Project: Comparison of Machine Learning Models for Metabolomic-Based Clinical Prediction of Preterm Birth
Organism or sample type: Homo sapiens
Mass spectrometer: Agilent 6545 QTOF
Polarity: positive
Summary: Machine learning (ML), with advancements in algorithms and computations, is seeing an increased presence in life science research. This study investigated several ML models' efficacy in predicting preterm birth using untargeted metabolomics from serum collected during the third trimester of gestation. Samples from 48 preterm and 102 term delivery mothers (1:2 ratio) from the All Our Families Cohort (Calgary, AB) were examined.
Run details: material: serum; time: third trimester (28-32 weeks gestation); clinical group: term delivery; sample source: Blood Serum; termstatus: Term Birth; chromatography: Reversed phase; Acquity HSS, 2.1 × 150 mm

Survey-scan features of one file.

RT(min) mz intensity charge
5.09 317.156 2.3e3 -
5.09 509.291 2.1e3 1
5.09 983.080 9.4e2 2
5.09 263.086 8.4e2 -
5.10 212.059 2.8e3 -
5.10 104.043 2.5e3 -
5.10 335.137 6.0e3 1
5.10 124.557 3.5e3 -
5.10 373.212 1.2e3 2
5.11 145.070 3.7e3 -
5.11 381.725 1.7e3 2
5.11 369.180 1.4e3 2
5.11 167.593 9.0e2 -
5.11 83.085 8.1e2 -
5.11 384.203 5.8e3 2
5.11 745.417 1.5e3 1
5.11 213.146 1.1e3 -
5.11 259.151 9.2e2 -
5.12 189.088 6.0e3 1
5.12 207.062 1.2e3 -
5.13 287.145 4.4e3 1
5.14 253.104 5.8e3 1
5.14 228.120 9.8e2 -
5.14 483.292 9.3e2 -
5.15 167.070 9.0e2 -
5.15 353.104 9.6e2 -
5.15 233.114 8.0e2 -
5.17 157.133 4.0e3 1
5.17 247.093 1.5e3 -
5.18 269.099 2.5e3 1
5.18 232.985 2.1e3 -
5.19 391.192 1.1e3 2
5.19 313.125 1.1e3 -
5.19 789.444 9.1e2 1
5.19 395.225 9.0e2 2
5.19 406.216 5.0e3 2
5.19 403.738 1.3e3 2
5.20 240.120 3.8e3 -
5.20 164.104 3.3e3 -
5.20 291.111 3.1e3 -
5.20 165.102 2.3e3 -
5.20 187.084 2.0e3 -
5.20 131.085 1.2e3 -
5.20 224.125 2.4e3 -
5.20 249.078 1.2e3 -
5.20 430.299 8.2e2 -
5.21 249.109 3.7e3 1
5.21 267.156 3.7e3 -
5.21 279.156 8.3e2 -
5.21 222.110 8.1e2 -
5.22 405.207 2.3e3 -
5.22 553.317 1.2e3 -
5.22 249.132 8.6e2 -
5.22 107.512 7.9e2 -
5.23 167.106 2.0e3 -
5.23 135.044 1.2e3 -
5.24 123.057 2.1e3 -
5.24 208.130 2.0e3 -
5.24 173.080 1.3e3 -
5.24 455.187 8.4e2 -
5.25 217.106 4.5e3 1
5.25 316.172 1.4e3 -
5.25 148.543 9.8e2 -
5.25 403.192 1.3e3 -
5.26 207.158 3.1e3 -
5.26 312.143 1.1e3 -
5.26 731.758 8.5e2 2
5.26 709.775 6.6e3 2
5.26 698.784 5.7e3 2
5.26 717.757 5.1e3 2
5.26 720.766 4.6e3 2
5.26 425.751 1.1e3 -
5.27 428.229 3.4e3 2
5.27 130.122 2.6e3 -
5.27 413.206 1.1e3 2
5.27 728.748 7.8e2 2
5.28 283.114 2.5e3 -
5.28 386.240 1.1e3 -
5.28 295.150 2.7e3 -
5.30 321.130 3.1e3 -
5.30 210.146 1.3e3 -
5.30 305.134 1.2e3 -
5.30 353.119 4.0e3 1
5.30 383.202 2.4e3 -
5.31 227.088 9.6e2 -
5.32 327.140 1.1e3 -
5.32 449.234 1.7e3 -
5.32 597.344 8.4e2 -
5.33 287.125 2.1e3 1
5.33 450.242 3.6e3 2
5.33 237.109 3.1e3 -
5.33 447.765 1.1e3 2
5.34 480.284 1.4e3 -
5.34 435.219 1.0e3 -
5.34 236.125 1.0e3 -
5.34 295.114 8.1e2 -
5.35 231.023 1.5e3 -
5.35 186.148 1.2e3 -
5.36 362.222 2.0e3 -
5.36 245.114 4.3e3 1
5.36 293.135 1.9e3 1
5.36 265.104 1.3e3 -
5.37 281.135 2.1e3 -
5.37 275.088 1.2e3 -
5.38 272.148 8.4e2 -
5.38 240.193 5.5e3 1
5.39 447.218 1.2e3 -
5.39 208.169 1.2e3 -
5.40 472.255 2.9e3 2
5.40 153.090 1.3e3 -
5.40 174.185 1.2e3 -
5.40 280.174 1.2e3 -
5.40 469.778 1.0e3 2
5.41 331.171 1.6e3 1
5.41 263.148 1.1e3 -
5.41 167.038 7.9e2 -
5.41 225.109 3.3e3 1
5.41 215.065 2.8e3 -
5.41 113.059 9.4e2 -
5.41 457.231 8.0e2 2
5.42 219.099 4.9e3 1
5.42 223.093 4.2e3 -
5.42 197.116 1.9e3 -
5.42 209.048 1.2e3 -
5.43 638.723 2.4e3 2
5.43 197.078 2.1e3 -
5.43 286.200 1.4e3 -
5.44 619.750 2.5e3 2
5.44 630.740 1.1e3 2
5.44 107.070 8.0e2 -
5.45 163.133 4.3e3 1
5.45 523.307 4.2e3 1
5.46 209.114 4.9e3 1
5.46 221.114 2.3e3 -
5.46 494.267 2.4e3 2
5.46 493.259 1.3e3 -
5.46 491.790 8.7e2 2
5.47 279.119 2.2e3 -
5.47 241.203 6.6e3 2
5.47 241.104 4.1e3 1
5.47 277.140 1.4e3 -
5.48 221.077 1.4e3 -
5.48 324.171 1.4e3 -
5.48 312.177 1.2e3 -
5.48 287.145 2.7e3 1
5.49 191.067 3.9e3 1
5.49 123.080 1.9e3 -
5.49 194.086 1.9e3 -
5.49 400.289 8.1e2 -
5.50 249.145 2.5e3 1
5.51 165.067 1.3e3 -
5.51 268.085 1.1e3 -
5.51 139.006 2.1e3 -
5.51 309.166 1.5e3 1
5.51 491.245 1.2e3 -
5.51 415.162 1.1e3 -
5.51 335.143 1.0e3 -
5.51 291.179 9.8e2 -
5.51 284.218 8.8e2 -
5.51 283.049 7.9e2 -
5.52 134.546 4.5e3 -
5.52 227.059 4.2e3 1
5.52 262.237 2.9e3 1
5.52 208.086 1.7e3 2
5.52 282.167 1.5e3 -
5.52 180.033 1.2e3 -
5.52 284.056 7.9e2 -
5.52 211.094 4.3e3 1
5.52 233.075 3.3e3 1
5.52 223.130 2.6e3 -
5.52 125.541 1.6e3 -
5.52 516.281 1.5e3 2
5.52 191.115 1.1e3 -
5.53 171.101 1.7e3 -
5.53 309.130 1.7e3 -
5.53 125.096 1.1e3 -
5.53 280.151 8.4e2 -
5.53 277.101 1.7e3 -
5.54 215.127 3.5e3 -
5.54 567.333 2.6e3 -
5.54 233.137 1.7e3 -
5.54 156.560 1.5e3 -
5.54 216.195 9.9e2 -
5.55 234.206 2.4e3 1
5.55 537.286 8.2e2 -
5.56 453.184 1.8e3 1
5.57 287.232 7.9e2 -
5.57 375.197 1.6e3 -
5.57 268.152 1.0e3 -
5.58 202.017 1.5e3 -
5.58 538.294 1.4e3 2
5.58 101.059 1.4e3 -
5.58 305.098 1.3e3 -
5.58 235.153 1.4e3 -
5.59 160.991 2.9e3 -
5.59 208.034 1.2e3 -
5.59 329.155 8.5e2 -
5.59 197.115 1.9e3 -
5.59 206.115 1.2e3 -
5.61 331.150 3.4e3 1
5.61 444.315 9.0e2 -
5.62 205.083 1.9e3 -
5.62 535.270 7.9e2 -
5.62 285.166 3.3e3 1
5.62 155.106 9.1e2 -
5.63 345.187 5.0e3 1
5.63 221.078 2.7e3 1
5.63 109.101 1.7e3 -
5.63 209.201 8.9e2 -
5.63 271.114 4.1e3 -
5.63 131.001 2.5e3 -
5.63 210.102 2.5e3 2
5.63 238.141 2.4e3 -
5.63 213.110 2.3e3 -
5.63 560.307 9.2e2 2
5.63 191.127 8.5e2 -
5.64 275.079 2.7e3 1
5.64 217.081 2.5e3 1
5.64 307.150 2.3e3 -
5.64 135.554 2.0e3 -
5.64 186.221 1.6e3 -
5.64 611.359 1.6e3 -
5.64 99.080 1.2e3 -
5.64 235.093 1.1e3 -
5.64 172.027 9.5e2 -
5.64 167.118 3.5e3 -
5.64 208.130 2.2e3 -
5.64 292.069 9.9e2 -
5.65 265.140 2.8e3 -
5.65 126.548 1.1e3 -
5.65 303.119 1.0e3 -
5.66 419.223 1.8e3 1
5.66 162.091 7.9e2 -
5.67 291.118 1.9e3 1
5.68 253.104 3.1e3 1
5.68 177.088 1.6e3 -
5.68 235.130 1.5e3 -
5.68 234.111 1.1e3 -
5.68 416.314 9.2e2 -
5.69 267.120 2.5e3 -
5.69 243.156 8.0e2 -
5.70 311.145 5.8e3 1
5.70 198.148 5.7e3 1
5.70 475.205 2.0e3 1
5.72 207.158 6.0e3 1
5.72 494.300 1.9e3 -
5.72 224.185 1.3e3 -
5.72 233.200 1.3e3 -
5.72 199.094 8.8e2 -
5.73 271.151 4.9e3 1
5.73 312.216 1.3e3 -
5.73 335.182 7.9e2 -
5.73 267.156 1.9e3 -
5.73 488.341 8.8e2 -
5.73 177.127 8.4e2 -
5.73 232.093 8.1e2 -
5.74 325.161 1.1e3 -
5.75 250.141 3.0e3 -
5.75 228.159 2.2e3 -
5.75 176.071 8.0e2 -
5.75 463.249 1.5e3 -
5.75 249.145 1.2e3 -
5.77 224.125 6.4e3 1
5.77 241.140 1.7e3 -
5.77 245.174 1.4e3 -
5.77 299.145 1.3e3 -
5.77 310.200 9.3e2 -
5.77 397.145 2.7e3 1
5.77 393.178 1.4e3 -
5.77 489.160 1.2e3 -
5.78 355.125 3.1e3 1
5.78 301.118 1.5e3 -
5.78 155.046 1.1e3 -
5.78 98.984 4.6e3 -
5.78 309.226 3.0e3 1
5.78 210.112 2.7e3 -
5.79 174.091 2.1e3 2
5.79 251.088 1.9e3 -
5.79 246.094 1.3e3 -
5.79 273.166 9.5e2 -
5.80 301.161 2.2e3 -
5.80 227.125 9.9e2 -
5.80 309.129 1.9e3 1
5.81 238.141 6.0e3 -
5.81 257.098 8.4e2 -
5.81 300.216 1.2e3 -
5.81 327.176 1.0e3 -
5.81 167.106 8.1e2 -
5.82 249.109 5.7e3 -
5.82 200.128 4.5e3 1
5.82 287.145 3.3e3 -
5.83 274.140 1.6e3 -
5.83 206.115 1.6e3 -
5.84 189.105 1.3e3 -
5.84 239.161 7.9e2 -
5.84 99.080 5.3e3 -
5.84 269.099 4.8e3 1
5.84 311.146 3.6e3 1
5.84 188.000 2.8e3 -
5.84 235.092 2.6e3 -
5.84 161.064 1.9e3 -
5.84 281.097 1.3e3 -
5.84 343.066 1.1e3 -
5.84 313.125 8.6e2 -
5.84 297.061 7.9e2 -
5.85 172.028 4.5e3 -
5.85 292.069 3.8e3 1
5.85 482.189 3.1e3 1
5.85 291.119 2.8e3 1
5.85 71.085 2.6e3 -
5.85 191.128 2.2e3 -
5.85 405.206 1.7e3 1
5.85 155.038 1.5e3 -
5.85 202.113 1.4e3 2
5.85 112.990 9.1e2 -
5.85 337.092 8.8e2 -
5.85 321.123 8.7e2 -
5.85 434.158 2.5e3 1
5.85 247.086 2.2e3 -
5.85 136.056 1.4e3 -
5.85 212.098 1.2e3 -
5.85 229.077 1.1e3 -
5.85 297.169 1.1e3 -
5.85 290.043 9.8e2 -
5.85 419.194 8.4e2 -
5.85 291.050 7.9e2 -
5.85 425.211 7.8e2 -
5.86 205.083 5.9e3 1
5.86 218.087 1.5e3 2
5.86 295.114 1.3e3 -
5.86 253.104 9.3e2 -
5.86 156.068 8.0e2 -
5.87 375.234 6.3e3 -
5.87 203.066 2.7e3 1
5.87 507.276 1.3e3 1
5.87 194.088 1.1e3 -
5.87 351.134 1.1e3 -
5.88 329.192 6.4e3 -
5.88 239.088 6.1e3 1
5.88 241.104 6.2e3 1
5.88 141.091 8.1e2 -
5.89 581.349 4.4e3 1
5.89 430.330 1.5e3 1
5.89 283.151 3.5e3 1
5.89 376.237 1.2e3 1
5.89 179.598 1.1e3 2
5.89 367.134 1.0e3 -
5.89 281.171 9.1e2 -
5.89 330.195 8.6e2 -
5.89 245.115 8.6e2 -
5.90 105.052 1.7e3 -
5.90 265.103 1.1e3 -
5.90 259.151 3.0e3 1
5.91 221.114 6.2e3 -
5.91 214.075 8.1e2 -
5.92 363.272 1.4e3 -
5.93 224.162 1.1e3 -
5.93 229.141 6.0e3 1
5.94 355.125 1.9e3 -
5.94 222.146 1.2e3 -
5.94 551.301 9.7e2 -
5.94 179.104 5.0e3 -
5.95 148.075 8.0e2 -
5.95 149.060 5.3e3 1
5.95 625.375 2.8e3 1
5.95 211.095 1.9e3 -
5.95 105.033 1.6e3 -
5.95 251.161 1.0e3 -
5.96 152.016 5.6e3 1
5.98 327.176 1.5e3 -
5.98 115.998 1.1e3 -
5.98 420.263 1.5e3 -
5.98 310.200 8.1e2 -
5.99 326.193 2.0e3 -
5.99 139.111 1.7e3 -
5.99 157.122 1.2e3 -
5.99 195.099 3.5e3 -
5.99 217.081 1.1e3 -
6.00 243.156 3.3e3 1
6.00 144.138 1.5e3 -
6.00 343.171 1.1e3 -
6.00 595.328 7.9e2 -
6.01 262.141 1.0e3 -
6.01 209.078 1.0e3 -
6.01 233.114 3.1e3 -
6.01 669.400 1.3e3 1
6.01 346.195 1.2e3 -
6.02 283.114 8.2e2 -
6.03 265.188 1.5e3 -
6.03 166.123 7.9e2 -
6.03 188.105 7.9e2 -
6.04 295.150 3.2e3 -
6.04 149.023 1.8e3 -
6.05 271.149 4.2e3 -
6.06 181.122 6.0e3 1
6.06 227.089 1.2e3 -
6.06 142.122 1.2e3 -
6.06 259.093 9.1e2 -
6.07 247.129 2.4e3 1
6.07 352.172 1.8e3 -
